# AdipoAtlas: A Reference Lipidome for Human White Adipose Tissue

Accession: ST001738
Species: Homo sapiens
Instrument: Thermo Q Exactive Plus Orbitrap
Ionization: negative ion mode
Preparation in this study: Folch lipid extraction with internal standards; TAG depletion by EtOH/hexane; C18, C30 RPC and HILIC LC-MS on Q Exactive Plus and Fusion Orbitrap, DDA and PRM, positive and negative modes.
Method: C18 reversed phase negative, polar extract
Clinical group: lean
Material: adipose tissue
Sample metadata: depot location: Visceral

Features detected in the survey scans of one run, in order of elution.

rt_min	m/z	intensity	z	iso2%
18.57	992.581	5.1e4	1	19
18.61	134.865	7.7e5	-	-
18.61	762.565	5.0e5	1	-
18.61	818.591	2.5e5	1	-
18.61	924.556	7.6e4	-	-
18.61	1261.814	6.0e4	-	-
18.61	831.556	3.9e4	1	-
18.61	856.607	8.1e5	1	14
18.61	838.596	1.7e5	1	14
18.61	924.594	1.3e5	1	16
18.61	160.976	8.7e4	-	-
18.62	769.519	8.5e4	1	-
18.62	769.558	6.3e4	-	-
18.62	886.578	4.2e4	-	-
18.64	836.503	5.8e4	1	-
18.65	701.532	5.0e5	-	-
18.65	134.866	3.5e5	-	-
18.65	768.554	1.3e5	-	-
18.67	674.513	4.6e4	1	-
18.68	768.516	1.8e5	-	-
18.68	681.511	1.6e5	1	-
18.68	702.535	1.2e5	1	-
18.68	815.628	4.5e4	-	-
18.69	158.975	3.3e5	-	-
18.69	707.527	9.0e4	-	-
18.69	159.975	4.1e4	-	-
18.70	134.865	9.1e5	-	-
18.70	100.933	1.5e5	-	-
18.71	680.515	4.4e4	-	-
18.72	139.007	2.3e5	-	-
18.72	753.552	5.5e4	-	-
18.74	160.976	9.0e4	-	-
18.74	116.921	3.8e4	-	-
18.74	880.501	3.6e4	1	-
18.75	790.597	5.5e5	1	13
18.75	818.531	4.3e5	1	14
18.75	776.560	2.8e5	1	-
18.75	886.519	1.7e5	1	13
18.75	1235.798	9.8e4	1	28
18.75	954.506	7.4e4	1	15
18.75	844.547	5.2e4	1	-
18.75	714.508	5.2e4	1	-
18.75	708.530	4.2e4	-	-
18.76	859.587	5.4e4	1	-
18.76	1022.493	3.6e4	1	-
18.80	134.865	1.1e6	-	-
18.84	249.964	3.6e4	-	-
18.86	610.541	8.5e5	1	9
18.86	316.948	5.2e5	-	-
18.86	814.596	4.6e5	1	-
18.86	764.581	3.1e5	1	-
18.86	378.918	2.4e5	1	-
18.86	452.922	1.4e5	-	-
18.86	858.584	1.0e5	-	-
18.86	514.893	8.6e4	1	-
18.86	841.615	8.3e4	1	-
18.86	770.570	8.0e4	-	-
18.86	520.910	7.2e4	-	-
18.86	832.569	5.5e4	-	-
18.86	844.606	5.3e4	-	-
18.86	883.588	4.4e4	-	-
18.86	926.571	4.3e4	1	23
18.86	368.889	3.9e4	-	-
18.86	662.573	3.8e4	-	-
18.86	908.600	3.4e4	1	-
18.86	310.931	2.5e5	-	-
18.86	384.935	2.2e5	-	-
18.86	600.513	1.3e5	1	29
18.86	374.906	4.8e4	-	-
18.86	588.897	3.9e4	-	-
18.87	226.966	2.8e5	-	-
18.87	446.905	1.2e5	1	-
18.87	104.954	4.8e4	-	-
18.87	627.531	4.6e4	-	-
18.87	322.904	4.0e4	-	-
18.88	840.612	1.6e5	-	-
18.89	238.931	8.7e4	-	-
18.89	254.917	6.3e4	-	-
18.89	950.571	3.5e4	-	-
18.90	582.880	4.9e4	-	-
18.91	134.865	8.8e5	-	-
18.92	306.919	9.4e4	-	-
18.92	882.584	8.0e4	-	-
18.92	729.553	4.0e4	-	-
18.93	794.531	3.2e5	-	-
18.93	294.953	1.4e5	-	-
18.93	882.622	9.9e4	1	17
18.93	160.976	9.2e4	-	-
18.93	771.574	4.0e4	-	-
18.93	317.951	3.7e4	-	-
18.93	766.587	3.7e4	-	-
18.93	440.889	3.7e4	-	-
18.94	300.902	3.6e4	-	-
18.95	930.506	6.2e4	-	-
18.97	102.957	1.3e5	-	-
18.98	795.535	1.5e5	1	-
18.98	862.519	1.3e5	1	14
18.98	362.941	1.3e5	-	-
18.98	794.570	7.9e4	1	-
18.98	931.510	3.6e4	-	-
18.99	134.865	8.1e5	-	-
18.99	626.528	6.3e4	-	-
19.01	688.588	7.3e4	1	14
19.02	636.557	4.6e5	1	11
19.02	991.634	7.8e4	1	15
19.02	714.544	6.1e4	-	-
19.02	620.562	6.0e4	-	-
19.02	965.618	3.8e4	-	-
19.02	884.600	3.5e4	-	-
19.03	158.978	6.4e5	-	-
19.03	640.552	5.1e4	-	-
19.03	737.557	4.9e4	1	-
19.03	802.596	4.1e4	-	-
19.03	926.610	3.5e4	-	-
19.04	134.865	7.7e5	-	-
19.04	146.961	1.6e5	-	-
19.05	855.659	1.1e6	1	16
19.05	923.647	2.0e5	1	15
19.05	966.695	6.9e4	-	-
19.06	817.616	1.0e5	-	-
19.07	748.528	1.1e5	-	-
19.08	1008.667	3.9e4	-	-
19.11	722.513	2.5e5	1	-
19.11	749.531	4.9e4	-	-
19.12	858.622	2.0e5	1	-
19.12	816.612	1.9e5	-	-
19.12	940.679	1.3e5	1	-
19.12	967.698	4.5e4	-	-
19.16	939.602	1.1e5	1	-
19.16	608.562	7.1e4	-	-
19.16	806.636	5.5e4	-	-
19.17	1007.589	4.2e4	-	-
19.19	793.599	3.9e4	-	-
19.20	807.595	4.1e5	-	-
19.20	871.615	3.1e5	1	15
19.20	776.560	3.7e4	-	-
19.21	874.579	1.1e5	1	-
19.21	743.604	5.1e4	-	-
19.22	835.616	1.2e5	-	-
19.22	902.601	8.6e4	1	-
19.23	900.594	6.0e5	-	-
19.23	822.578	6.7e4	-	-
19.23	313.078	6.0e4	1	-
19.23	239.059	5.5e4	-	-
19.23	609.556	5.2e4	1	-
19.25	901.598	2.9e5	-	-
19.25	752.559	2.5e5	1	13
19.25	968.581	1.9e5	1	-
19.25	226.966	1.6e5	-	-
19.25	108.935	1.4e5	-	-
19.25	808.598	1.1e5	-	-
19.25	942.566	3.9e4	-	-
19.26	806.591	8.6e5	-	-
19.26	829.644	8.1e5	1	15
19.26	834.613	6.0e5	-	-
19.26	890.566	4.0e4	-	-
19.26	962.564	3.8e4	1	-
19.26	820.547	3.4e4	1	-
19.27	898.634	7.1e4	-	-
19.29	942.695	4.2e4	1	-
19.29	880.529	3.5e4	-	-
19.31	744.555	7.7e5	1	11
19.31	698.513	3.0e5	1	9
19.31	897.631	1.4e5	-	-
19.31	916.680	1.4e5	1	23
19.31	800.625	1.2e5	1	18
19.31	812.542	1.2e5	1	13
19.31	1036.569	6.1e4	1	-
19.31	714.544	6.1e4	1	-
19.31	612.557	5.1e4	1	-
19.31	1249.814	3.6e4	1	28
19.31	134.865	7.0e5	-	-
19.31	724.528	8.4e4	1	-
19.31	984.667	3.9e4	1	-
19.40	965.618	4.7e4	-	-
19.40	826.641	3.7e4	-	-
19.41	134.865	7.3e5	-	-
19.41	115.021	8.0e4	-	-
19.42	256.955	5.6e4	-	-
19.44	160.976	1.3e5	-	-
19.44	105.017	7.7e4	-	-
19.45	206.972	2.6e5	-	-
19.47	104.021	3.7e4	-	-
19.51	624.557	1.4e5	1	-
19.55	778.575	1.8e5	1	14
19.56	316.948	9.1e5	-	-
19.56	875.685	7.5e4	-	-
19.56	846.563	4.1e4	1	-
19.57	158.978	9.4e5	-	-
19.60	655.507	5.4e4	-	-
19.60	629.491	3.4e4	-	-
19.61	115.920	4.3e5	-	-
19.61	100.933	2.7e5	-	-
19.61	716.523	1.0e5	1	-
19.61	682.531	7.5e4	-	-
19.61	159.975	6.6e4	-	-
19.61	658.517	5.2e4	-	-
19.61	708.546	4.8e4	-	-
19.61	265.148	3.6e4	-	-
19.62	158.975	6.2e5	-	-
19.62	683.527	2.9e5	1	11
19.62	766.539	1.6e5	1	-
19.62	709.542	1.3e5	1	15
19.62	984.706	1.1e5	1	20
19.62	712.552	9.8e4	1	-
19.62	648.593	9.0e4	1	-
19.62	657.512	6.9e4	-	-
19.62	650.573	6.6e4	1	-
19.62	676.588	5.4e4	1	-
19.62	872.683	4.6e4	1	-
19.62	934.690	4.5e4	1	-
19.62	876.689	3.6e4	-	-
19.63	139.007	3.1e5	1	-
19.63	184.007	2.1e5	-	-
19.63	639.520	5.2e4	1	-
19.65	158.978	9.8e5	-	-
19.65	160.976	1.6e5	-	-
19.65	597.566	4.5e4	-	-
19.65	402.885	4.2e4	-	-
19.65	1178.777	4.1e4	-	-
19.65	101.934	3.6e4	-	-
19.65	665.536	3.4e4	-	-
19.66	310.931	4.7e5	1	-
19.66	304.914	8.8e4	-	-
19.66	440.888	7.1e4	-	-
19.66	372.901	4.7e4	-	-
19.66	127.040	3.7e4	-	-
19.68	508.876	6.1e4	-	-
19.69	134.865	1.0e6	-	-
19.69	116.921	5.8e4	-	-
19.69	296.951	4.0e4	-	-
19.69	362.941	2.8e5	1	-
19.69	527.447	1.3e5	1	-
19.69	596.562	1.2e5	-	-
19.69	288.936	6.7e4	-	-
19.70	316.948	1.1e6	1	2
19.70	384.935	5.7e5	1	3
19.70	378.918	5.1e5	1	3
19.70	446.905	2.9e5	-	-
19.70	294.953	2.5e5	-	-
19.70	674.609	1.1e5	1	14
19.70	332.922	5.1e4	-	-
19.70	504.864	3.9e4	-	-
19.70	458.879	3.5e4	-	-
19.71	514.893	2.3e5	-	-
19.71	588.897	1.6e5	-	-
19.71	254.917	1.2e5	-	-
19.71	368.889	7.7e4	-	-
19.71	333.938	4.9e4	-	-
19.71	400.909	4.5e4	-	-
19.72	452.922	4.6e5	1	-
19.72	612.549	3.9e5	1	28
19.72	520.910	2.4e5	1	-
19.72	582.880	1.5e5	1	-
19.72	186.929	1.3e5	-	-
19.72	805.644	1.2e5	1	11
19.72	639.568	1.1e5	1	11
19.72	374.906	1.1e5	-	-
19.72	442.894	8.6e4	-	-
19.72	650.868	7.4e4	-	-
19.72	430.928	7.4e4	1	-
19.72	468.896	5.6e4	-	-
19.72	498.915	5.0e4	-	-
19.72	718.855	4.9e4	-	-
19.72	536.884	4.1e4	-	-
19.72	566.903	3.8e4	-	-
19.73	240.929	6.3e4	-	-
19.73	656.885	6.1e4	-	-
19.73	576.863	5.0e4	-	-
19.73	191.946	4.0e4	-	-
19.74	102.957	2.4e5	-	-
19.74	104.954	9.1e4	-	-
19.74	322.904	8.6e4	-	-
19.74	300.902	5.4e4	-	-
19.74	376.903	4.0e4	-	-
19.74	724.872	3.8e4	-	-
19.76	238.931	1.9e5	-	-
19.76	510.881	6.7e4	-	-
19.76	436.877	5.2e4	-	-
19.76	364.938	4.5e4	-	-
19.77	390.891	5.6e4	-	-
19.77	170.944	4.8e4	-	-
19.77	166.924	4.4e4	-	-
19.78	308.916	6.4e4	-	-
19.79	119.947	3.4e4	-	-
19.81	953.618	5.5e4	1	-
19.82	316.948	1.0e6	-	-
19.82	817.644	4.7e5	1	14
19.82	129.976	1.5e5	-	-
19.82	100.904	1.2e5	-	-
19.82	742.539	1.0e5	1	-
19.82	885.631	9.7e4	1	18
19.82	102.902	7.8e4	-	-
19.82	1263.829	6.2e4	1	34
19.82	578.868	4.3e4	-	-
19.82	960.706	5.8e4	1	-
19.86	100.905	1.7e5	-	-
19.86	232.914	5.2e4	-	-
19.88	728.560	8.6e5	1	12
19.88	1016.725	3.5e5	1	21
19.88	664.589	2.9e5	1	-
19.88	796.547	1.7e5	1	13
19.88	778.575	1.2e5	1	-
19.88	1084.712	1.0e5	1	21
19.88	1152.762	7.7e4	1	26
19.88	864.534	6.5e4	-	-
19.88	654.559	5.8e4	-	-
19.88	932.522	4.7e4	1	-
19.88	846.667	4.1e4	-	-
19.88	1006.696	4.1e4	1	39
19.88	239.059	4.0e4	-	-
19.90	160.976	1.3e5	-	-
19.90	845.665	6.3e4	-	-
19.90	865.538	3.9e4	-	-
19.91	817.615	9.1e4	-	-
19.92	702.544	4.4e4	1	-
19.95	680.575	3.4e5	1	28
19.95	306.919	2.1e5	-	-
19.95	816.612	2.0e5	-	-
19.95	911.647	1.1e5	1	15
19.95	758.591	4.9e4	1	-
19.95	884.599	3.9e4	1	-
19.95	843.659	4.4e5	1	-
19.95	160.976	1.4e5	-	-
19.95	707.594	1.1e5	1	-
19.95	979.634	4.3e4	-	-
19.95	790.597	3.7e4	-	-
19.95	148.949	3.7e4	-	-
19.96	146.961	2.0e5	-	-
19.96	716.600	4.5e4	-	-
19.97	134.865	9.7e5	-	-
20.05	628.544	1.2e5	1	25
20.05	640.579	1.1e5	-	-
20.05	868.643	3.5e4	1	-
20.05	1063.643	3.4e4	-	-
20.05	1078.753	3.4e4	1	-
20.06	134.865	8.3e5	-	-
20.08	638.573	1.2e6	-	-
20.11	639.576	4.8e5	-	-
20.11	797.650	1.0e5	-	-
20.12	994.653	1.7e5	-	-
20.12	847.646	1.1e5	-	-
20.12	990.709	9.0e4	1	-
20.12	754.575	7.8e4	1	-
20.12	988.636	3.7e4	-	-
20.14	925.662	8.9e5	1	18
20.14	666.595	1.6e5	1	-
20.14	818.628	1.1e5	1	17
20.14	915.634	5.7e4	-	-
20.14	848.649	5.6e4	-	-
20.14	793.615	4.3e4	-	-
20.14	983.621	3.8e4	-	-
20.14	909.637	3.4e4	-	-
20.15	134.865	8.2e5	-	-
20.15	751.547	1.1e5	-	-
20.15	655.563	8.2e4	-	-
20.15	648.593	7.2e4	-	-
20.15	1129.624	6.6e4	-	-
20.15	987.632	6.0e4	-	-
20.15	102.854	4.2e4	-	-
20.15	844.643	3.8e4	-	-
20.17	928.672	3.6e4	-	-
20.18	993.649	3.5e5	-	-
20.18	854.672	3.3e5	1	15
20.18	750.544	2.7e5	-	-
20.18	700.528	1.9e5	1	-
20.18	968.710	1.8e5	1	25
20.18	1061.637	1.4e5	1	-
20.18	654.559	1.2e5	-	-
20.18	792.612	1.0e5	-	-
20.18	918.695	7.8e4	1	18
20.18	995.656	6.2e4	1	-
20.18	798.654	6.1e4	-	-
20.18	1036.698	4.9e4	1	-
20.18	922.659	4.8e4	1	19
20.18	1055.620	4.5e4	-	-
20.18	1130.627	3.8e4	-	-
20.18	656.555	3.6e4	1	-
20.18	649.597	3.6e4	-	-
20.18	849.643	3.4e4	1	-
20.18	732.575	3.4e4	1	-
20.27	692.620	3.9e4	1	-
20.28	636.593	2.5e5	1	10
20.31	771.634	7.7e4	-	-
20.32	134.865	8.3e5	-	-
20.32	710.630	5.4e4	1	-
20.33	772.586	3.8e4	-	-
20.38	726.544	2.1e5	1	12
20.38	889.618	4.8e4	1	-
20.39	899.647	7.2e5	1	15
20.39	828.657	4.3e5	1	16
20.39	678.604	2.2e5	1	12
20.39	968.637	1.5e5	-	-
20.39	944.711	1.1e5	1	-
20.39	821.630	9.8e4	1	-
20.39	662.609	6.5e4	1	-
20.39	961.616	4.7e4	1	-
20.39	772.638	4.7e4	-	-
20.39	1012.698	3.5e4	1	-
20.39	134.865	8.3e5	-	-
